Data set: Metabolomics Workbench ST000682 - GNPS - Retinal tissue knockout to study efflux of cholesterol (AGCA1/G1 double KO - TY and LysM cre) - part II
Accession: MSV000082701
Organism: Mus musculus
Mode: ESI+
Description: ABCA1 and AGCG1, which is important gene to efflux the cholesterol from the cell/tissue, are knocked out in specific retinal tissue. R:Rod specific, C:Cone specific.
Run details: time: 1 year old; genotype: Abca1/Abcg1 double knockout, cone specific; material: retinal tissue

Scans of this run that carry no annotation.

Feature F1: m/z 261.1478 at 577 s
strong (>30%): 98.976 140.001 141.006 142.030 158.011 159.018 160.042 174.118 177.006 177.037 177.049 178.054 195.020 196.021 201.059 218.988 219.096 242.967 242.977
medium (5-30%): 159.029 178.006 182.967

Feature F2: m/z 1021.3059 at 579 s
strong (>30%): 980.281 1021.305
medium (5-30%): 429.088 503.109
weak (<5%): 59.063 239.094 299.063 355.072 359.027 415.036 963.257 980.593 980.794

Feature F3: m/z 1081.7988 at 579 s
strong (>30%): 980.280 1021.308 1021.732 1081.806
weak (<5%): 59.063 429.093 503.117 980.608 1021.865 1022.761

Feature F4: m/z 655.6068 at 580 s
strong (>30%): 413.266 473.248 473.343
medium (5-30%): 88.111 377.127 473.281 473.324
weak (<5%): 131.082

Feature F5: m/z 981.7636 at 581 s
strong (>30%): 783.611 940.739
medium (5-30%): 595.472 981.776
weak (<5%): 285.246 299.058 311.235 355.072 429.083 430.097 695.507 783.720 783.782 923.721 940.580 940.868

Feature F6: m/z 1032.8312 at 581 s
strong (>30%): 1032.840
medium (5-30%): 184.073 595.473 783.613 940.742 981.774 982.285
weak (<5%): 299.062 355.065 429.092 783.718 940.550 940.605 955.570 981.592 981.875 1029.540

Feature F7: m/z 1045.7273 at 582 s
strong (>30%): 1032.839 1040.774 1045.740
medium (5-30%): 695.503 940.742 982.287
weak (<5%): 595.478 783.601 783.630 981.643 981.772 1005.779 1022.894 1040.883 1040.921

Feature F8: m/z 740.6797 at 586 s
strong (>30%): 301.140 383.330 740.679
medium (5-30%): 439.378 467.410 495.441 523.472 551.499
weak (<5%): 183.172 300.190 383.144 383.223 579.522 579.544 599.511 625.510 705.672

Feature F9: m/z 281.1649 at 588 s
strong (>30%): 149.023 150.026 151.028
medium (5-30%): 121.028 207.091 281.165
weak (<5%): 122.031 123.033 205.085 206.089

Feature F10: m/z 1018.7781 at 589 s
strong (>30%): 301.141 1018.780
medium (5-30%): 673.517 695.501 880.509 880.720
weak (<5%): 184.073 197.080 293.224 311.234 363.284 371.096 372.105 652.540 675.537 793.483 820.528 863.688 877.905 880.607 880.844 1001.759

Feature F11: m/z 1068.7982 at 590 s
strong (>30%): 1018.777 1068.805
medium (5-30%): 301.140 673.513 695.501 723.526 880.724
weak (<5%): 311.240 385.270 697.511 863.676 880.500 880.803 1001.755 1050.925 1051.770

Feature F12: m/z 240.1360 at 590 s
strong (>30%): 127.086 240.134
medium (5-30%): 85.041 149.024 164.078 176.022 198.085 198.156 198.992
weak (<5%): 59.063 84.081 128.046 139.050 139.089 139.127 156.076 175.980 198.101 198.128 198.135 223.097 223.128

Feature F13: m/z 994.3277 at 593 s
strong (>30%): 994.324
medium (5-30%): 239.095 295.103 369.122 649.521 673.518
weak (<5%): 167.054 203.179 221.085 225.041 299.063 313.116 355.076 363.291 443.146 517.155 647.508 671.507 723.540 977.290 977.334 977.772

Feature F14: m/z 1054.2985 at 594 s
strong (>30%): 1054.300
medium (5-30%): 355.071 429.087 503.107 994.325 994.787
weak (<5%): 225.043 239.095 281.051 295.104 299.062 359.030 369.123 373.083 415.037 577.129 649.520 673.521 994.610 1037.274

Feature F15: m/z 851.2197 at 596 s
strong (>30%): 844.738
medium (5-30%): 547.473 549.489 571.474 573.485 599.496 683.603 700.627 827.712 851.223
weak (<5%): 413.310 545.457 546.766 547.769 575.506 601.520 610.876 700.499 844.571

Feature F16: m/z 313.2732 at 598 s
strong (>30%): 91.054 149.022
medium (5-30%): 205.088
weak (<5%): 59.058 62.983 65.042 121.028 123.082 123.111 212.134 226.991 239.078 307.961

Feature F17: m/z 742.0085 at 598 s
strong (>30%): 742.007
medium (5-30%): 577.851 659.931
weak (<5%): 149.023 205.087 313.150 313.269 576.852 601.510 627.522 627.555 739.636

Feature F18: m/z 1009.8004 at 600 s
strong (>30%): 901.718
medium (5-30%): 989.696 1009.802
weak (<5%): 621.478 870.761 880.711 989.844 989.919

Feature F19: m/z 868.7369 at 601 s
strong (>30%): 523.468 868.738
medium (5-30%): 564.801 595.474 623.503
weak (<5%): 285.245 293.228 311.237 313.273 565.806 612.886 613.890 651.536 683.597 810.601 851.719

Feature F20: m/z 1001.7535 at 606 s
strong (>30%): 575.506 846.758 1001.761
medium (5-30%): 547.473 549.490 573.489 601.519
weak (<5%): 825.705 829.734

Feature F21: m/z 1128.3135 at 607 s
strong (>30%): 1001.760 1128.320
medium (5-30%): 355.070 429.088 846.757
weak (<5%): 221.084 225.043 239.094 295.102 299.062 359.028 369.121 415.036 503.105 547.474 549.489 573.487 575.505 577.127 601.519 651.146 1111.291

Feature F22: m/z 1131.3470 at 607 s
strong (>30%): 1128.321
medium (5-30%): 355.069 429.087 1001.760
weak (<5%): 239.095 295.103 299.061 356.070 357.068 359.030 369.123 430.088 431.091 432.087 503.108 846.755 1111.293 1128.874

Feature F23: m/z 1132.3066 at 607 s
strong (>30%): 1128.320 1132.320
medium (5-30%): 355.072 357.069 429.088 430.092 431.089 1001.764
weak (<5%): 239.096 295.103 299.064 300.065 301.059 356.073 358.069 359.029 432.089 503.104 504.110 505.107 1114.293 1115.289

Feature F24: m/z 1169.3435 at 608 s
strong (>30%): 1131.316 1132.315 1169.348
medium (5-30%): 1128.328
weak (<5%): 59.063 299.069 355.071 356.069 357.070 429.090 430.089 431.092 432.084 505.113 891.252 1001.761 1114.299 1115.298 1131.872 1132.760 1132.872 1132.931

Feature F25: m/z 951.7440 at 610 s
strong (>30%): 888.237 951.743
medium (5-30%): 872.770 887.779
weak (<5%): 573.487 575.502 581.837 582.838 583.843 599.503 601.514 613.901 614.897 615.903 855.743 887.289 887.655 948.691

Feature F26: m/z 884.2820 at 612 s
strong (>30%): 877.729 884.282
medium (5-30%): 579.822 580.828 581.838 611.878 612.884 881.265 881.506 881.755
weak (<5%): 576.807 577.809 578.824 609.869 610.872 613.893 696.506

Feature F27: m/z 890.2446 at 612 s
strong (>30%): 877.726 884.279 890.242
medium (5-30%): 579.823 580.829 581.835 611.877 612.883 881.263 884.773
weak (<5%): 576.817 578.815 582.837 610.883 613.894 696.510 797.519 881.451 881.518 881.759 884.532 884.844

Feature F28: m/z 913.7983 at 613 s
strong (>30%): 884.283 890.246 913.790
medium (5-30%): 59.063 579.824 580.833 877.722 884.778 890.724
weak (<5%): 608.851 609.853 610.878 611.879 612.889 613.885 699.543 830.487 881.274 884.546 890.517 890.581 890.768

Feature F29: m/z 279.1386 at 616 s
strong (>30%): 149.023
medium (5-30%): 121.029 149.822 205.086
weak (<5%): 57.073 65.041 150.008

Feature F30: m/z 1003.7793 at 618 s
strong (>30%): 972.802 1003.769
medium (5-30%): 627.534 651.533
weak (<5%): 341.305 671.502 955.771

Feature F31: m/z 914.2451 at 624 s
strong (>30%): 609.864 610.871 611.877 612.883
medium (5-30%): 601.519 603.536 608.859 613.890 879.741 900.804
weak (<5%): 614.890 627.536 883.771 911.406

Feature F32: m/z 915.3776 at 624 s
strong (>30%): 610.871 611.877 612.883 613.890
medium (5-30%): 609.866
weak (<5%): 608.861 614.895 912.409

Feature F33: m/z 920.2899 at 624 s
strong (>30%): 613.891 614.894 615.896
medium (5-30%): 610.873 611.879 612.885 616.903 915.334 917.409
weak (<5%): 609.868

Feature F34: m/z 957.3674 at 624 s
strong (>30%): 923.309 957.367
medium (5-30%): 59.063 937.274
weak (<5%): 613.887 634.867

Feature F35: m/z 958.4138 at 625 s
strong (>30%): 59.063 923.309 937.269

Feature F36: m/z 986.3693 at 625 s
strong (>30%): 958.376
medium (5-30%): 923.309 957.368
weak (<5%): 88.114 937.250 937.286

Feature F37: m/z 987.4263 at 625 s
strong (>30%): 958.374 987.421
medium (5-30%): 88.113 923.318 957.363
weak (<5%): 611.882 937.271

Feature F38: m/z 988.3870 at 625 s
strong (>30%): 958.372 986.409
medium (5-30%): 88.113 923.309 957.363
weak (<5%): 89.071 89.116 611.862 612.882 613.885 905.755 929.743 930.759 937.245 937.291 985.255 985.341 986.870

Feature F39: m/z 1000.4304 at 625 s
strong (>30%): 958.368 987.423 988.427
medium (5-30%): 957.367 986.411 1000.427
weak (<5%): 102.128 612.888 613.890 655.566 699.541 918.278 920.285 922.301 923.306 929.750 930.752 937.260 988.345 988.718 988.856

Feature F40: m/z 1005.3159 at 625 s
strong (>30%): 923.301 958.370 987.410 988.427 1000.826 1005.302
medium (5-30%): 655.571 918.277 920.285 957.374 986.413 1000.295 1000.390 1000.441
weak (<5%): 651.542 699.528 906.769 922.287 961.291 986.335 986.811 987.755

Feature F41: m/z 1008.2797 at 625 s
strong (>30%): 923.311 987.421 988.429 1000.837 1005.297 1005.782 1008.279
medium (5-30%): 655.566 920.278 957.364 958.372 986.410 1000.293 1000.426 1005.408
weak (<5%): 918.284 920.307 922.306 986.472 1000.357 1000.470 1005.856

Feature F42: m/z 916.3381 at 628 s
strong (>30%): 611.879 612.886 916.338
medium (5-30%): 610.873 613.891
weak (<5%): 614.893 913.417

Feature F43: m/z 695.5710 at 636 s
strong (>30%): 369.352 580.539 695.571
medium (5-30%): 690.619
weak (<5%): 147.117 149.133 161.133 175.148 189.162 215.181 233.225 243.212 257.231 259.241 327.227 368.190 407.249 579.537 690.718

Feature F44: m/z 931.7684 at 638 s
strong (>30%): 907.774 926.813 931.772
medium (5-30%): 579.535 605.550 881.754
weak (<5%): 607.560 625.515 625.545 627.532 653.549 909.788

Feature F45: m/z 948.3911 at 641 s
strong (>30%): 864.795 948.398
medium (5-30%): 563.508 565.520 577.524 579.536 591.539 643.938 644.945 838.792
weak (<5%): 551.507 593.556 605.551 611.887 612.884 613.894 645.947 864.523 864.565 864.606

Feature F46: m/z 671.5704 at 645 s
strong (>30%): 301.141 369.353 671.574
medium (5-30%): 666.623
weak (<5%): 147.118 257.228 303.227 551.502

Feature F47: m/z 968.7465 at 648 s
strong (>30%): 919.842
medium (5-30%): 577.520 579.535 605.551 846.671 878.815 893.750 893.815 920.311
weak (<5%): 119.028 614.904 615.911 858.709 867.840 872.765 876.703 876.731 883.767 893.916 901.937 910.768 919.370

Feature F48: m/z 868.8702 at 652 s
strong (>30%): 579.533 580.536 581.538
weak (<5%): 253.253 254.256 578.690 866.049

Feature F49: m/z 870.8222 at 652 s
strong (>30%): 580.537 581.541 582.544 870.829
medium (5-30%): 579.534 583.543 868.823
weak (<5%): 253.251 254.255

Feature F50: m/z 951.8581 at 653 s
strong (>30%): 887.744 937.885
medium (5-30%): 579.536
weak (<5%): 102.129 592.575 866.805 870.818 871.770

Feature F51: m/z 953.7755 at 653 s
strong (>30%): 871.771 887.745 937.889 951.902 953.773
medium (5-30%): 951.752
weak (<5%): 579.534 601.511 870.829 951.808 952.001

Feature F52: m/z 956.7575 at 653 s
strong (>30%): 871.772 953.779 956.751
medium (5-30%): 887.749 937.884 951.904
weak (<5%): 579.531 601.518 607.566 655.563 874.773 912.781 939.837 951.751 953.938

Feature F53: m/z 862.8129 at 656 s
strong (>30%): 563.539 589.555 862.822
medium (5-30%): 565.554 577.518 591.568 845.795 845.861
weak (<5%): 307.308 537.517 561.523 575.498 603.540 677.553 743.625 803.675 827.816 827.853 827.891 844.849

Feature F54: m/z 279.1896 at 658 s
strong (>30%): 149.024
medium (5-30%): 121.029 149.823 205.086
weak (<5%): 57.073 65.041 150.008

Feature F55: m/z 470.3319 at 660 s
strong (>30%): 369.353 453.302 470.332
medium (5-30%): 59.051 175.131 203.127 233.171 279.190
weak (<5%): 87.045 88.113 116.146 117.091 135.115 147.117 149.139 161.134 243.219 261.166 283.177 385.171 411.257 453.379

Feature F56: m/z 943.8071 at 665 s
strong (>30%): 369.352 943.806
medium (5-30%): 656.635
weak (<5%): 161.133 215.179 233.228 243.211 259.243 287.274

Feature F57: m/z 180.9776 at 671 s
strong (>30%): 98.976 140.990
medium (5-30%): 56.969 57.035 62.933 71.952 116.990 117.055 121.033 121.969 122.939 123.964 134.997 139.921 139.973 140.005 157.980 158.012 176.017
weak (<5%): 123.082 139.084 139.124

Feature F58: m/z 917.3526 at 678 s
strong (>30%): 612.886 917.349
medium (5-30%): 149.023 205.015 613.892
weak (<5%): 158.964 181.979 205.089 205.987 206.989 610.924 611.883 614.887 840.500 845.659 857.689 857.847 858.493 875.721 882.564 900.884 914.440

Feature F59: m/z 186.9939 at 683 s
strong (>30%): 104.993 145.096 163.976 181.987 186.995
medium (5-30%): 54.942 123.077 127.122 127.956 131.959 145.965 146.975 149.971 151.074 163.928 169.099
weak (<5%): 60.083 62.982 118.940 127.043 127.086 169.966

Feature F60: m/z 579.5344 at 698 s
strong (>30%): 301.141
medium (5-30%): 579.534

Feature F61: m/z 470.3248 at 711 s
strong (>30%): 453.306
medium (5-30%): 59.052 87.046 175.133 203.127 233.175 385.179 411.259
weak (<5%): 88.113 117.092 174.969 192.084 226.994 261.166 285.176 291.216 301.140 383.218 425.314 435.345 453.253 453.437

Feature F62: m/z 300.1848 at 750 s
strong (>30%): 239.997 283.177 283.263
medium (5-30%): 88.114 130.939 133.085 139.977 166.986 167.992 177.111 187.004 188.003 197.948 198.986 199.144 244.067 258.003 258.956 265.178 265.218 265.249 283.218

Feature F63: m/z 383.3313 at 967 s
strong (>30%): 149.024 383.330
medium (5-30%): 205.089 301.145
weak (<5%): 81.067 81.076 131.090 133.106 135.116 145.101 157.104 191.072 209.081 219.049 219.067 247.241 279.099 279.153 279.159 279.173 284.305 301.177

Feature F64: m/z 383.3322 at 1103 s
strong (>30%): 383.329
medium (5-30%): 135.119
weak (<5%): 157.096
